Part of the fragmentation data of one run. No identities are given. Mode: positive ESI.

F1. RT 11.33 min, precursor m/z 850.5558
146.9829/654
164.9932/85
467.2441/45
577.5142/250
578.5196/104
599.4981/443
600.5033/208
601.5088/48
723.4906/499
724.4984/238
725.4949/70
782.5638/999
783.5690/445
784.5774/135

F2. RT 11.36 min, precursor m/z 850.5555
146.9834/625
577.5199/236
578.5231/110
599.5010/442
600.5035/161
601.5085/45
723.4925/530
724.5031/184
725.5038/47
782.3694/45
782.5693/999
783.5697/477
784.5720/117

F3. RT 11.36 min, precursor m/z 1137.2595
167.0582/57
225.0367/48
239.0951/86
299.0503/133
300.0667/65
355.0728/59
358.0763/56
359.0747/48
361.0071/48
371.1120/51
373.0738/44
374.1005/47
429.0994/51
445.1251/47
723.4575/109
782.4645/86
782.5677/248
783.4426/47
783.5665/114
808.5802/56
809.5800/47
1002.2714/42
1135.2406/663
1137.2595/999

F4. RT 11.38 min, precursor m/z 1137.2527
221.0876/37
223.0636/70
225.0458/40
239.0965/123
240.0797/46
299.0713/67
300.0401/56
301.0606/68
355.0717/58
356.0762/46
357.0556/64
359.0139/39
361.0315/45
371.0977/43
429.0649/39
432.0823/53
723.4881/39
782.5717/131
783.5604/92
784.5810/40
785.5896/68
808.5244/59
808.5897/117
809.5812/69
850.5546/42
1135.0293/48
1135.2672/810
1137.2495/999

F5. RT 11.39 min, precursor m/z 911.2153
158.9647/68
167.0607/105
168.0576/83
225.0399/118
226.0400/102
239.0961/351
240.0880/70
281.0478/89
287.0069/67
299.0662/204
300.0440/69
301.0494/114
355.0714/256
356.0796/115
357.0704/126
358.0526/75
359.0197/199
360.0356/195
361.0341/102
373.0811/84
418.9864/67
429.0859/101
430.0790/145
431.0681/100
432.0984/72
599.4901/127
783.5703/75
911.2217/999

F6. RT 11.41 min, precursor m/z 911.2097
167.0555/94
225.0400/96
226.0387/36
226.9502/29
239.0948/207
240.0911/74
241.0953/56
285.0100/35
287.0086/38
299.0605/155
300.0367/42
300.0650/90
301.0537/63
341.0161/35
355.0627/163
356.0657/111
357.0628/112
358.0627/39
359.0291/117
360.0114/60
360.0326/68
361.0254/63
416.0361/34
429.0841/105
430.0849/68
431.0890/94
782.5549/36
911.2112/999

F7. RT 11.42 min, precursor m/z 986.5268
146.9822/284
577.4402/44
577.5103/77
599.4929/146
600.5015/63
723.4916/301
724.4800/123
725.4713/42
780.5498/59
782.5664/999
783.5643/471
784.5050/78
784.5676/120

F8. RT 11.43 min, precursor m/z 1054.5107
146.9810/146
239.0924/114
299.0609/44
599.4982/135
600.4868/40
723.4910/321
724.4219/50
724.4874/149
780.5221/40
782.4542/118
782.5613/999
783.5652/555
784.5710/164
850.5184/85
851.5669/48

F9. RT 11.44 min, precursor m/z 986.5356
146.9836/313
164.9957/50
577.5285/78
599.4969/172
600.5012/97
723.4924/321
724.5064/162
782.5656/999
783.5727/507
784.5582/108
850.5416/70

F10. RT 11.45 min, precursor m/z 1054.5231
146.9824/250
226.9468/58
356.0626/43
599.4973/182
600.5099/122
721.4687/45
723.3823/43
723.4852/196
724.4890/101
780.5486/72
782.3762/50
782.4529/77
782.5669/999
783.5684/542
784.5595/176
785.5591/54
850.5372/107

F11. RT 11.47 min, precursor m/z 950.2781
146.9840/170
167.0572/467
221.0855/115
225.0450/404
239.0953/896
240.0974/173
241.0926/193
281.0476/102
285.0135/165
299.0597/725
300.0635/130
301.0576/112
355.0703/999
356.0750/380
357.0617/248
358.9536/115
359.0276/888
360.0327/295
361.0231/178
373.0730/97
415.0295/146
418.9997/101
429.0825/448
430.0877/383
431.0824/222
599.4957/92
723.5016/132
782.5639/242

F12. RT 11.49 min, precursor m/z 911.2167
167.0577/99
221.0825/29
225.0407/89
226.0436/38
239.0941/196
240.0950/62
241.0913/49
281.0541/26
285.0167/23
286.0103/23
295.0998/22
299.0596/135
300.0621/56
301.0617/70
355.0636/118
356.0666/112
357.0671/87
358.0621/46
359.0250/129
360.0257/71
361.0207/84
415.0397/25
429.0876/79
430.0837/81
431.0891/98
432.0875/49
782.5616/28
911.2184/999

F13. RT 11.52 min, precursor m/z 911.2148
167.0531/110
168.0596/36
169.0588/29
221.0818/42
225.0394/93
226.0431/39
227.0371/29
239.0943/185
240.0923/64
241.0905/48
299.0581/124
300.0579/74
301.0630/57
355.0684/161
356.0448/58
356.0710/75
357.0613/98
358.0610/39
359.0249/119
360.0265/63
361.0216/86
362.0197/31
373.0832/38
415.0234/29
429.0872/78
430.0873/65
431.0854/76
911.2165/999

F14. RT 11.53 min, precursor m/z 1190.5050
184.0729/72
226.9479/106
299.0657/82
355.0075/70
355.0484/73
355.0711/111
356.0722/85
371.1011/169
415.0354/85
541.0873/106
541.1224/96
599.4670/69
608.9930/72
623.1308/83
723.3781/117
723.4401/94
723.5019/106
724.4575/100
780.5455/65
782.4472/87
782.5643/999
783.5680/479
784.5656/197
808.5742/82
850.5568/187
851.5626/66
1119.3154/114
1121.3260/125

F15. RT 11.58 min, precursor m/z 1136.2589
146.9788/63
167.0544/95
222.0898/58
223.0597/67
225.0320/36
225.0669/62
239.0945/83
240.0858/43
241.0982/58
297.0708/32
299.0641/115
300.0608/52
301.0437/33
355.0457/39
355.0830/47
356.0385/34
357.0605/45
359.0201/67
491.0513/39
599.5327/36
723.4563/37
749.5298/36
782.3568/33
782.5725/226
783.4804/39
783.5571/116
850.5577/41
1136.2577/999

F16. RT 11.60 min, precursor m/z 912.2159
167.0550/67
221.0868/33
225.0397/74
226.9547/42
239.0946/181
240.0955/54
241.0922/43
299.0593/129
300.0553/37
301.0590/82
344.9795/29
355.0708/122
356.0558/67
357.0730/88
358.0653/51
359.0391/50
360.0238/48
361.0300/60
362.0266/30
417.0304/40
429.0835/49
430.0852/46
431.0801/66
432.0818/36
599.5016/39
782.5305/29
782.5774/47
912.2171/999

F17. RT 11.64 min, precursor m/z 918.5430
146.9829/489
226.9527/68
577.5181/195
578.5249/64
599.5015/321
600.4958/167
601.5112/55
723.4943/478
724.4894/124
725.5037/41
782.5673/999
783.5687/436
784.5805/107
914.2227/99
915.2159/154
916.2075/68

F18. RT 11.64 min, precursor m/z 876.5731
146.9511/55
146.9843/999
158.9630/82
164.9973/126
226.9463/84
239.1009/66
329.1753/53
465.1724/47
467.2465/72
505.3477/49
603.4649/101
603.5325/136
604.5394/89
625.3927/51
625.5132/405
626.4590/69
626.5145/215
670.6166/57
749.5050/518
750.5146/163
751.5175/130
784.5682/66
808.4354/110
808.5864/927
809.5722/335
810.5722/189
810.6290/71
811.4480/50

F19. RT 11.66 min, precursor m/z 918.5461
146.9845/580
577.5252/170
578.5228/62
599.4064/46
599.5025/292
600.5057/143
723.4961/374
724.5040/176
782.5717/999
783.4724/78
783.5718/482
784.5844/107
914.2346/81
915.2125/119
916.2054/75

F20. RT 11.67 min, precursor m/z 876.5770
146.9846/713
158.9518/53
164.9993/65
184.0862/47
226.9494/101
239.1008/61
267.2585/58
270.9761/65
298.1566/44
504.3603/52
603.4391/83
603.5348/201
604.5616/113
625.3822/54
625.5206/482
626.3925/44
626.5192/241
627.5126/98
723.4767/61
749.5132/543
750.3662/60
750.5177/204
751.5294/74
752.5170/75
808.5883/999
809.5911/334
810.6110/127
811.6234/71

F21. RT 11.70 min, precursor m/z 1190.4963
105.0756/51
184.0743/52
225.0461/57
239.0816/47
299.0658/77
355.0645/97
356.0650/70
371.0875/73
541.1119/48
599.4839/84
723.4786/76
724.4442/55
724.4945/65
780.5535/72
782.3915/57
782.4262/83
782.5716/999
783.4937/132
783.5579/334
783.6340/64
784.5623/92
808.5452/96
850.5293/111
851.4946/52
851.5646/67
918.5422/95
920.3907/53
1119.3116/47

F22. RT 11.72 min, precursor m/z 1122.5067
146.9835/92
226.9550/92
723.4928/176
724.4949/106
780.5227/49
782.3371/43
782.4041/47
782.5699/999
783.5746/516
784.5661/127
850.5532/121
851.5641/71
918.5515/63
1119.3188/56

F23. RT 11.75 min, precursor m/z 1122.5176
146.9824/99
239.0942/47
599.4971/67
722.4778/45
723.4966/166
724.4699/71
724.5295/41
780.5316/55
782.3956/54
782.5707/999
783.3497/65
783.4860/140
783.5694/473
784.5803/112
809.5577/63
850.5402/197
851.5322/88
1120.3398/44

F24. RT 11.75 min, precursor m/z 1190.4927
223.0638/112
239.0909/123
240.1026/111
299.0367/91
299.0648/56
355.0004/51
359.0167/97
372.0834/59
445.1016/65
493.0110/52
541.1122/65
549.0312/93
579.0969/62
600.3919/54
723.4932/146
780.4988/66
780.5694/90
782.5662/999
783.4752/71
783.5610/395
784.5809/178
808.5995/67
809.4289/51
809.5756/71
850.5557/195
851.5792/59
1122.3528/66
1187.1682/62

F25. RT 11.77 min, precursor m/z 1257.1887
237.0782/68
239.0988/111
240.0856/92
299.0561/80
355.0662/58
419.8849/58
534.9767/60
599.4825/75
723.4273/107
723.4980/125
724.5067/114
750.5096/72
782.4438/79
782.5687/999
783.5522/292
784.5715/66
808.5157/108
808.5795/81
809.5696/73
850.5623/247
851.5668/85
919.5549/60
1042.0219/63
1254.9698/99
1255.1886/514
1257.1906/763

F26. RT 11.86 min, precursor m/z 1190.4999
146.9828/88
167.0567/108
223.0611/82
226.0183/59
239.0892/182
297.0833/82
299.0475/49
355.0764/65
359.0356/69
415.0526/47
430.9077/47
490.0297/50
563.0688/48
723.4883/195
742.9630/72
780.5278/47
781.5414/56
782.5671/999
783.5668/577
784.5401/100
808.5599/58
808.6061/78
809.5981/71
810.5679/52
850.4897/50
850.5548/113
851.5591/117
986.5122/60

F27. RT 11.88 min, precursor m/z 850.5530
146.9832/919
164.9930/42
467.2607/65
577.4360/53
577.5176/218
578.5215/112
599.4949/430
600.5022/235
723.4933/511
724.4935/249
725.4913/41
782.3793/55
782.5653/999
783.4515/49
783.5720/487
784.5685/114

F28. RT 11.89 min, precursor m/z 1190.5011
146.9852/84
224.0525/45
225.0555/45
237.0780/48
239.0937/147
240.0914/53
297.0797/46
299.0548/49
314.1107/46
355.0843/57
359.0379/52
371.1005/57
374.0615/44
429.0949/50
534.9698/61
723.4851/160
780.5366/59
782.5709/999
783.4406/55
783.5671/556
784.5811/168
808.5796/89
832.0114/45
850.5581/235
851.4794/52
851.5306/51
851.5858/76
918.5757/48

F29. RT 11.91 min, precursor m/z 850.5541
146.9842/846
164.9936/44
577.4265/53
577.5201/231
578.5223/91
599.4956/419
600.5012/234
723.4896/513
724.4965/257
725.4958/80
780.5519/48
782.4238/74
782.5660/999
783.5693/511
784.5804/132

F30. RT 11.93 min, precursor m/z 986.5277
146.9805/264
577.5201/51
599.4302/48
599.5071/167
600.5033/71
723.4957/267
724.4943/137
782.5675/999
783.5736/346
784.5757/113

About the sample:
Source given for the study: animalia
Mass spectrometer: maXis
Preparation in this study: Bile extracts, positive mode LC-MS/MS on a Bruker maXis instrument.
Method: positive mode LC-MS/MS, maXis
Material: bile
Title: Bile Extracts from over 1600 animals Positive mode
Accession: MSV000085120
